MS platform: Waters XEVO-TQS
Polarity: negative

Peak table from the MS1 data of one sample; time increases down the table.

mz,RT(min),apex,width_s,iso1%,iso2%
268.818,1.85,1.1e6,11,-,-
498.375,1.89,1.7e6,103,-,-
478.915,1.89,1.6e6,58,-,-
268.882,1.89,1.3e6,45,-,-
266.513,1.89,1.2e6,34,-,-
168.499,1.89,1.1e6,26,-,-
248.844,1.89,1.0e6,32,-,-
125.860,1.93,1.7e6,71,-,-
233.096,1.93,1.6e6,42,-,-
267.089,1.93,1.5e6,95,-,-
172.468,1.93,1.3e6,53,-,-
233.031,1.93,1.3e6,40,-,-
232.583,1.93,1.1e6,26,-,-
268.754,1.93,8.6e5,32,-,-
200.829,1.98,1.7e6,34,-,-
151.661,1.98,1.5e6,61,-,-
119.137,1.98,1.3e6,42,-,-
160.880,1.98,1.3e6,29,-,-
477.635,1.98,1.0e6,29,-,-
632.412,1.98,8.7e5,16,-,-
173.236,2.02,1.5e6,42,-,-
451.646,2.02,1.5e6,21,-,-
174.709,2.02,1.1e6,16,-,-
146.475,2.06,1.6e6,63,-,-
180.471,2.06,1.5e6,21,-,-
119.009,2.06,1.4e6,21,-,-
126.052,2.06,1.3e6,40,-,-
165.362,2.06,1.3e6,21,-,-
266.641,2.11,1.5e6,29,-,-
136.616,2.11,1.3e6,21,-,-
168.755,2.15,1.5e6,42,-,-
267.154,2.15,1.4e6,18,-,-
120.994,2.15,1.3e6,61,-,-
92.567,2.15,1.3e6,29,-,-
248.780,2.15,1.1e6,29,-,-
127.973,2.15,8.5e5,29,-,-
498.247,2.20,1.5e6,11,-,-
269.138,2.20,1.3e6,26,-,-
135.719,2.20,1.2e6,24,-,-
232.839,2.20,1.2e6,55,-,-
118.945,2.28,1.7e6,42,-,-
241.162,2.28,1.3e6,32,-,-
92.823,2.33,1.5e6,26,-,-
136.104,2.33,1.5e6,24,-,-
266.577,2.33,1.4e6,32,-,-
158.703,2.33,1.2e6,29,-,-
169.075,2.33,1.2e6,103,-,-
200.573,2.33,1.2e6,32,-,-
217.411,2.37,1.3e6,26,-,-
128.229,2.42,1.6e6,16,-,-
241.290,2.42,9.8e5,24,-,-
233.096,2.46,1.4e6,24,-,-
135.975,2.46,1.2e6,40,-,-
499.271,2.46,8.8e5,24,-,-
159.152,2.50,1.4e6,29,-,-
157.103,2.50,1.3e6,24,-,-
181.175,2.50,1.2e6,24,-,-
136.168,2.55,1.6e6,50,-,-
498.247,2.55,1.0e6,18,-,-
135.783,2.59,1.4e6,21,-,-
127.781,2.59,1.3e6,32,-,-
232.007,2.59,1.1e6,18,-,-
118.753,2.59,1.0e6,40,-,-
123.619,2.64,1.6e6,150,-,-
200.958,2.64,1.2e6,21,-,-
168.563,2.64,8.5e5,18,-,-
268.818,2.68,1.5e6,37,-,-
268.946,2.68,1.4e6,55,-,-
232.647,2.68,1.1e6,11,-,-
284.054,2.68,1.0e6,37,-,-
123.555,2.72,1.7e6,55,-,-
248.652,2.72,1.1e6,32,-,-
268.882,2.72,1.0e6,29,-,-
125.924,2.77,1.5e6,45,-,-
126.052,2.77,1.5e6,53,-,-
266.641,2.77,1.2e6,26,-,-
227.206,2.77,1.1e6,34,-,-
119.009,2.81,1.4e6,53,-,-
127.909,2.81,1.3e6,29,-,-
479.043,2.81,1.1e6,24,-,-
170.548,2.86,1.6e6,58,-,-
152.237,2.86,1.4e6,37,-,-
136.808,2.86,1.1e6,24,-,-
174.709,2.86,8.7e5,18,-,-
151.981,2.90,1.4e6,87,-,-
125.732,2.94,1.6e6,74,-,-
92.823,2.94,1.6e6,40,-,-
168.755,2.94,1.5e6,37,-,-
200.894,2.94,1.5e6,45,-,-
158.639,2.94,1.2e6,16,-,-
478.979,2.94,1.1e6,47,-,-
151.597,2.99,1.7e6,42,-,-
156.975,2.99,1.7e6,42,-,-
269.074,2.99,1.6e6,18,-,-
120.738,2.99,1.6e6,13,-,-
171.188,2.99,1.5e6,50,-,-
479.363,2.99,1.4e6,18,-,-
118.817,2.99,1.4e6,21,-,-
232.647,2.99,1.2e6,11,-,-
128.165,2.99,9.9e5,21,-,-
240.842,3.03,9.5e5,16,-,-
499.079,3.07,1.7e6,53,-,-
158.832,3.07,1.5e6,42,-,-
233.096,3.07,1.2e6,29,-,-
124.195,3.07,1.2e6,29,-,-
125.540,3.12,1.7e6,32,-,-
232.903,3.12,1.7e6,105,-,-
216.386,3.12,1.7e6,121,-,-
256.014,3.12,1.5e6,13,-,-
248.780,3.12,1.5e6,18,-,-
171.380,3.16,1.5e6,61,-,-
232.711,3.16,1.4e6,13,-,-
187.001,3.16,1.1e6,26,-,-
186.873,3.16,1.1e6,18,-,-
119.137,3.21,1.3e6,47,-,-
478.723,3.21,1.2e6,18,-,-
92.695,3.21,1.0e6,42,-,-
135.847,3.21,1.0e6,24,-,-
160.816,3.25,1.5e6,26,-,-
248.844,3.25,1.5e6,21,-,-
200.829,3.25,1.4e6,47,-,-
226.758,3.25,1.4e6,45,-,-
478.787,3.25,1.3e6,18,-,-
158.703,3.25,1.1e6,26,-,-
120.994,3.29,1.7e6,37,-,-
120.802,3.29,1.7e6,47,-,-
265.105,3.29,8.9e5,40,-,-
422.072,3.29,8.6e5,21,-,-
249.036,3.34,1.6e6,26,-,-
451.198,3.34,1.5e6,29,-,-
135.655,3.34,1.4e6,26,-,-
173.172,3.34,1.2e6,34,-,-
477.635,3.38,1.7e6,53,-,-
125.988,3.38,1.6e6,61,-,-
200.765,3.38,1.5e6,24,-,-
180.471,3.38,1.5e6,18,-,-
136.104,3.38,1.5e6,63,-,-
127.717,3.38,1.3e6,37,-,-
282.582,3.38,9.8e5,18,-,-
157.167,3.43,1.6e6,24,-,-
266.833,3.43,1.6e6,26,-,-
241.098,3.43,1.1e6,50,-,-
89.174,3.47,1.7e6,21,-,-
256.398,3.47,1.6e6,50,-,-
283.734,3.47,1.4e6,50,-,-
156.655,3.47,1.4e6,26,-,-
367.019,3.47,1.4e6,66,-,-
267.154,3.47,1.2e6,32,-,-
187.257,3.51,1.4e6,37,-,-
340.837,3.51,1.0e6,29,-,-
117.153,3.56,1.7e6,82,-,-
118.945,3.56,1.4e6,42,-,-
479.043,3.60,1.6e6,53,-,-
232.647,3.60,1.2e6,34,-,-
340.901,3.60,1.2e6,26,-,-
172.532,3.60,1.1e6,24,-,-
632.796,3.60,8.2e5,18,-,-
59.402,3.60,7.9e5,21,-,-
151.789,3.65,1.4e6,42,-,-
241.034,3.65,1.1e6,50,-,-
232.711,3.69,1.6e6,26,-,-
156.783,3.69,1.6e6,29,-,-
127.845,3.69,1.6e6,26,-,-
92.823,3.69,1.4e6,32,-,-
169.139,3.73,1.7e6,16,-,-
248.652,3.73,1.6e6,13,-,-
451.518,3.73,1.5e6,37,-,-
255.886,3.73,1.5e6,119,-,-
498.951,3.73,1.5e6,45,-,-
59.786,3.73,1.2e6,24,-,-
265.233,3.78,1.6e6,21,-,-
125.540,3.78,1.3e6,26,-,-
92.631,3.78,1.3e6,32,-,-
128.101,3.78,1.3e6,32,-,-
156.847,3.78,1.3e6,18,-,-
499.079,3.78,1.3e6,18,-,-
158.575,3.78,1.2e6,21,-,-
248.780,3.78,1.2e6,26,-,-
264.785,3.78,9.8e5,18,-,-
123.555,3.78,8.1e5,18,-,-
93.144,3.82,1.5e6,34,-,-
267.282,3.82,1.4e6,24,-,-
215.106,3.87,1.7e6,37,-,-
135.847,3.87,1.7e6,18,-,-
126.052,3.87,1.5e6,76,-,-
158.960,3.87,1.5e6,47,-,-
146.475,3.87,1.4e6,58,-,-
158.896,3.87,1.4e6,18,-,-
59.979,3.87,8.4e5,24,-,-
187.065,3.91,1.3e6,26,-,-
284.246,3.91,9.7e5,18,-,-
450.942,3.95,1.6e6,142,-,-
127.909,3.95,1.4e6,13,-,-
165.426,3.95,1.3e6,42,-,-
233.224,3.95,1.3e6,26,-,-
171.060,3.95,1.2e6,34,-,-
284.566,3.95,9.7e5,32,-,-
201.086,4.00,1.6e6,103,-,-
95.128,4.00,1.6e6,40,-,-
118.945,4.00,1.4e6,16,-,-
478.723,4.00,1.3e6,29,-,-
159.152,4.04,8.2e5,18,-,-
186.937,4.08,1.6e6,16,-,-
128.165,4.08,1.2e6,42,-,-
172.532,4.08,1.2e6,32,-,-
151.917,4.08,1.2e6,18,-,-
135.911,4.08,1.2e6,45,-,-
232.839,4.13,1.5e6,95,-,-
256.206,4.13,1.4e6,53,-,-
248.844,4.13,1.2e6,55,-,-
95.192,4.13,8.4e5,29,-,-
168.883,4.17,1.5e6,42,-,-
125.668,4.22,1.5e6,40,-,-
340.837,4.22,1.4e6,29,-,-
118.817,4.22,1.3e6,45,-,-
136.104,4.22,1.3e6,63,-,-
168.947,4.22,9.5e5,18,-,-
94.744,4.22,7.7e5,24,-,-
171.572,4.26,1.4e6,63,-,-
119.137,4.26,1.3e6,21,-,-
156.719,4.26,1.2e6,55,-,-
340.965,4.26,1.1e6,16,-,-
123.491,4.26,1.0e6,18,-,-
156.591,4.26,9.1e5,16,-,-
117.217,4.30,1.5e6,16,-,-
127.717,4.30,1.4e6,21,-,-
158.768,4.30,1.3e6,13,-,-
158.703,4.30,8.6e5,24,-,-
451.390,4.35,1.6e6,18,-,-
152.109,4.35,1.6e6,21,-,-
264.721,4.39,1.7e6,13,-,-
256.014,4.39,1.4e6,50,-,-
93.080,4.39,1.2e6,34,-,-
451.582,4.39,1.1e6,11,-,-
119.201,4.39,8.6e5,24,-,-
341.029,4.44,1.7e6,53,-,-
266.641,4.44,1.6e6,55,-,-
266.897,4.44,1.4e6,24,-,-
187.385,4.44,1.1e6,24,-,-
135.719,4.44,1.0e6,29,-,-
92.823,4.48,1.7e6,42,-,-
256.270,4.48,1.5e6,63,-,-
125.732,4.48,1.4e6,21,-,-
187.065,4.48,1.3e6,58,-,-
128.165,4.48,1.2e6,58,-,-
267.025,4.48,1.2e6,29,-,-
136.168,4.48,1.2e6,32,-,-
134.951,4.48,7.9e5,26,-,-
499.207,4.52,1.5e6,24,-,-
120.546,4.52,1.5e6,21,-,-
197.244,4.52,1.4e6,34,-,-
125.988,4.52,1.3e6,79,-,-
187.193,4.52,1.2e6,45,-,-
200.637,4.52,1.2e6,50,-,-
136.744,4.52,1.2e6,24,-,-
264.785,4.52,1.0e6,13,-,-
187.321,4.52,9.9e5,34,-,-
366.827,4.52,9.5e5,16,-,-
151.917,4.57,1.4e6,13,-,-
186.617,4.57,1.4e6,26,-,-
498.375,4.57,1.3e6,26,-,-
478.851,4.57,1.2e6,18,-,-
211.137,4.57,1.0e6,21,-,-
341.157,4.61,1.6e6,26,-,-
93.016,4.61,1.1e6,24,-,-
210.561,4.61,9.8e5,16,-,-
499.079,4.61,8.9e5,21,-,-
159.152,4.61,7.3e5,24,-,-
200.573,4.66,1.3e6,24,-,-
160.880,4.66,1.3e6,32,-,-
196.988,4.66,1.2e6,26,-,-
266.833,4.66,8.0e5,26,-,-
95.128,4.70,1.7e6,37,-,-
255.950,4.70,1.7e6,158,-,-
265.041,4.70,1.6e6,13,-,-
187.129,4.70,1.3e6,71,-,-
147.244,4.70,1.2e6,18,-,-
125.604,4.70,1.2e6,40,-,-
478.723,4.70,1.1e6,40,-,-
187.257,4.70,1.0e6,50,-,-
210.945,4.70,8.5e5,29,-,-
267.218,4.70,6.1e5,13,-,-
340.901,4.74,1.6e6,29,-,-
88.662,4.74,1.5e6,58,-,-
256.398,4.74,1.4e6,26,-,-
451.326,4.74,1.3e6,16,-,-
268.690,4.74,1.2e6,21,-,-
146.475,4.74,1.1e6,16,-,-
117.217,4.79,1.2e6,13,-,-
172.532,4.83,1.5e6,55,-,-
232.775,4.83,1.4e6,53,-,-
284.438,4.83,1.1e6,24,-,-
498.823,4.83,1.1e6,18,-,-
135.015,4.83,9.9e5,42,-,-
121.314,4.88,1.5e6,32,-,-
119.137,4.88,1.3e6,32,-,-
341.157,4.92,1.7e6,66,-,-
451.262,4.92,1.6e6,95,-,-
134.631,4.92,1.4e6,24,-,-
341.093,4.92,1.2e6,29,-,-
125.668,4.96,1.7e6,11,-,-
159.088,4.96,1.1e6,29,-,-
134.823,4.96,9.8e5,47,-,-
498.759,5.01,1.6e6,92,-,-
120.546,5.01,1.5e6,40,-,-
115.296,5.01,1.2e6,37,-,-
200.701,5.01,1.1e6,40,-,-
196.924,5.01,1.1e6,45,-,-
127.717,5.01,1.1e6,16,-,-
151.981,5.01,1.1e6,66,-,-
92.888,5.05,1.7e6,37,-,-
119.265,5.05,1.5e6,42,-,-
136.680,5.05,1.5e6,18,-,-
451.454,5.05,1.4e6,13,-,-
93.080,5.05,1.3e6,21,-,-
200.509,5.05,8.7e5,18,-,-
146.667,5.09,1.7e6,40,-,-
93.144,5.09,1.2e6,26,-,-
264.849,5.09,1.1e6,18,-,-
196.860,5.09,1.0e6,47,-,-
265.233,5.09,9.0e5,45,-,-
127.973,5.14,1.6e6,58,-,-
116.512,5.14,1.4e6,87,-,-
256.206,5.14,1.2e6,66,-,-
248.972,5.14,1.1e6,40,-,-
478.019,5.18,1.7e6,42,-,-
128.037,5.18,1.4e6,29,-,-
155.118,5.18,1.4e6,32,-,-
293.081,5.18,1.3e6,24,-,-
137.320,5.18,1.1e6,34,-,-
194.684,5.18,1.0e6,40,-,-
156.655,5.18,1.0e6,47,-,-
123.491,5.18,9.6e5,18,-,-
451.518,5.23,1.7e6,24,-,-
123.683,5.23,1.4e6,116,-,-
256.078,5.23,1.3e6,105,-,-
267.282,5.23,1.3e6,21,-,-
256.526,5.23,1.2e6,37,-,-
269.010,5.23,1.2e6,37,-,-
200.637,5.23,8.9e5,37,-,-
255.822,5.27,1.5e6,16,-,-
186.681,5.27,1.4e6,74,-,-
136.616,5.27,1.3e6,32,-,-
340.709,5.27,1.3e6,29,-,-
269.202,5.27,1.2e6,21,-,-
151.853,5.27,1.1e6,34,-,-
201.150,5.31,1.7e6,29,-,-
256.334,5.31,1.6e6,32,-,-
158.896,5.31,1.5e6,21,-,-
266.961,5.31,1.4e6,37,-,-
157.103,5.31,1.2e6,74,-,-
159.024,5.31,1.1e6,45,-,-
118.561,5.31,1.1e6,21,-,-
265.169,5.36,1.5e6,26,-,-
240.970,5.36,1.3e6,18,-,-
227.206,5.36,1.3e6,32,-,-
154.926,5.36,1.3e6,29,-,-
116.448,5.36,1.1e6,29,-,-
211.073,5.36,1.1e6,24,-,-
341.093,5.36,9.5e5,16,-,-
88.790,5.40,1.6e6,32,-,-
157.039,5.40,1.4e6,26,-,-
114.400,5.40,1.2e6,32,-,-
200.765,5.40,1.2e6,61,-,-
135.783,5.40,1.0e6,18,-,-
690.531,5.40,8.0e5,21,-,-
156.975,5.45,1.4e6,40,-,-
196.988,5.45,1.3e6,16,-,-
340.901,5.45,1.2e6,29,-,-
268.818,5.49,1.6e6,18,-,-
266.705,5.49,1.4e6,50,-,-
77.009,5.49,1.1e6,26,-,-
119.265,5.53,1.7e6,18,-,-
123.811,5.53,1.5e6,34,-,-
147.244,5.53,1.4e6,16,-,-
154.734,5.53,1.3e6,18,-,-
134.695,5.53,1.2e6,37,-,-
126.052,5.53,1.0e6,45,-,-
127.845,5.53,1.0e6,97,-,-
62.347,5.53,9.6e5,16,-,-
137.960,5.53,8.3e5,26,-,-
283.606,5.58,1.6e6,47,-,-
92.952,5.58,1.2e6,11,-,-
186.937,5.58,1.1e6,45,-,-
267.025,5.58,1.1e6,40,-,-
194.812,5.58,1.1e6,42,-,-
127.909,5.58,1.0e6,76,-,-
187.001,5.58,9.0e5,18,-,-
194.876,5.58,8.7e5,29,-,-
89.302,5.58,8.6e5,13,-,-
165.938,5.62,1.3e6,34,-,-
232.775,5.62,1.3e6,45,-,-
61.451,5.62,1.3e6,24,-,-
123.427,5.62,1.2e6,24,-,-
283.990,5.62,9.2e5,21,-,-
158.832,5.67,1.7e6,42,-,-
135.847,5.67,1.3e6,29,-,-
248.652,5.67,1.1e6,45,-,-
221.252,5.67,9.6e5,24,-,-
172.084,5.67,8.8e5,37,-,-
